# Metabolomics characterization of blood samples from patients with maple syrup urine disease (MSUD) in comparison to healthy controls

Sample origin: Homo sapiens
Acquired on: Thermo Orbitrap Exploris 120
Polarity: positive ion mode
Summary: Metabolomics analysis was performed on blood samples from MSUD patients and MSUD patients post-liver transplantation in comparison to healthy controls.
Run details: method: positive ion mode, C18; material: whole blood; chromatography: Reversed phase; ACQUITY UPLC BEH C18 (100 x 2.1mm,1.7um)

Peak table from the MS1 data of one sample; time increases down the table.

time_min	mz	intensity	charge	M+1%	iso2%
0.40	148.0507	4.4e6	1	13	-
0.40	191.0944	4.3e6	-	-	-
0.40	103.5608	3.4e6	-	-	-
0.40	83.0392	3.2e6	-	-	-
0.40	123.0138	3.1e6	-	-	-
0.40	91.5427	3.0e6	-	-	-
0.40	88.9906	3.0e6	-	-	-
0.40	190.0971	3.0e6	1	10	-
0.40	71.0296	2.9e6	-	-	-
0.40	87.9939	2.8e6	-	-	-
0.40	163.0447	2.6e6	1	13	17
0.40	118.0350	2.3e6	-	-	-
0.40	169.0456	2.2e6	-	-	-
0.40	207.1073	2.0e6	-	-	-
0.40	168.0503	2.0e6	-	-	-
0.40	223.9885	1.9e6	-	-	-
0.40	119.0554	1.9e6	-	-	-
0.40	160.0816	1.9e6	-	-	-
0.40	74.5310	1.7e6	-	-	-
0.40	142.0348	1.7e6	-	-	-
0.40	94.5472	1.7e6	-	-	-
0.40	117.0398	1.6e6	-	-	-
0.40	230.1232	1.5e6	-	-	-
0.40	115.0115	1.4e6	-	-	-
0.40	187.0812	1.4e6	-	-	-
0.40	77.0088	1.3e6	-	-	-
0.40	211.0924	1.2e6	-	-	-
0.40	84.0842	1.1e6	-	-	-
0.40	251.0010	1.1e6	-	-	-
0.40	175.0448	1.1e6	-	-	-
0.40	156.0139	1.1e6	-	-	-
0.40	132.9981	1.1e6	-	-	-
0.40	138.0272	1.1e6	-	-	-
0.40	231.9703	1.0e6	-	-	-
0.40	119.0190	1.0e6	-	-	-
0.40	371.1003	9.7e5	-	-	-
0.40	157.0581	9.7e5	-	-	-
0.40	149.9526	9.6e5	-	-	-
0.40	159.0500	9.5e5	-	-	-
0.40	205.0917	9.0e5	-	-	-
0.40	274.0171	8.5e5	-	-	-
0.40	146.0347	8.4e5	-	-	-
0.40	355.0689	8.3e5	-	-	-
0.40	190.9790	7.9e5	-	-	-
0.41	218.9832	8.3e6	-	-	-
0.41	261.0300	7.9e6	1	29	27
0.41	241.9990	7.3e6	1	19	27
0.41	133.0971	5.8e6	-	-	-
0.41	116.0707	5.5e6	-	-	-
0.41	72.0813	4.6e6	-	-	-
0.41	284.0458	3.7e6	1	21	32
0.41	200.9726	2.4e6	-	-	-
0.41	219.9838	2.4e6	-	-	-
0.41	303.0767	2.2e6	-	-	-
0.41	89.1077	2.1e6	-	-	-
0.41	220.9806	2.1e6	-	-	-
0.41	265.0150	1.5e6	-	-	-
0.41	84.0950	1.2e6	-	-	-
0.41	286.9579	1.1e6	-	-	-
0.41	231.1391	1.1e6	-	-	-
0.41	115.0867	1.0e6	-	-	-
0.41	329.0042	7.9e5	-	-	-
0.42	215.0873	5.0e6	-	-	-
0.42	217.0468	2.0e6	-	-	-
0.42	129.1022	1.7e6	-	-	-
0.42	169.0946	1.1e7	1	6	8
0.42	239.1613	6.2e6	-	-	-
0.42	204.9567	5.8e6	-	-	-
0.42	301.1404	5.4e6	1	21	-
0.42	272.9438	5.2e6	-	-	-
0.42	288.9177	4.0e6	-	-	-
0.42	327.0507	2.9e6	-	-	-
0.42	343.0247	2.5e6	-	-	-
0.42	462.8604	1.8e6	-	-	-
0.42	278.9098	1.8e6	-	-	-
0.42	362.9255	1.7e6	-	-	-
0.42	309.2028	1.7e6	-	-	-
0.42	177.0607	1.6e6	-	-	-
0.42	185.1146	1.6e6	-	-	-
0.42	259.0636	1.6e6	-	-	-
0.42	430.9128	1.5e6	-	-	-
0.42	220.9305	1.4e6	-	-	-
0.42	304.2603	1.3e6	-	-	-
0.42	275.0374	1.3e6	-	-	-
0.42	155.0791	1.2e6	-	-	-
0.43	191.0764	1.2e7	-	-	-
0.43	158.9639	1.2e7	-	-	-
0.43	258.8989	8.9e6	-	-	-
0.43	174.9378	7.8e6	-	-	-
0.43	316.8780	5.3e6	-	-	-
0.43	129.1386	5.2e6	-	-	-
0.43	161.1283	4.3e6	-	-	-
0.43	310.9121	3.5e6	-	-	-
0.43	218.1860	3.4e6	-	-	-
0.43	378.8995	3.3e6	-	-	-
0.43	112.1123	3.1e6	-	-	-
0.43	274.8727	2.6e6	-	-	-
0.43	394.8733	2.5e6	-	-	-
0.43	83.0472	2.5e6	-	-	-
0.43	446.8864	2.3e6	-	-	-
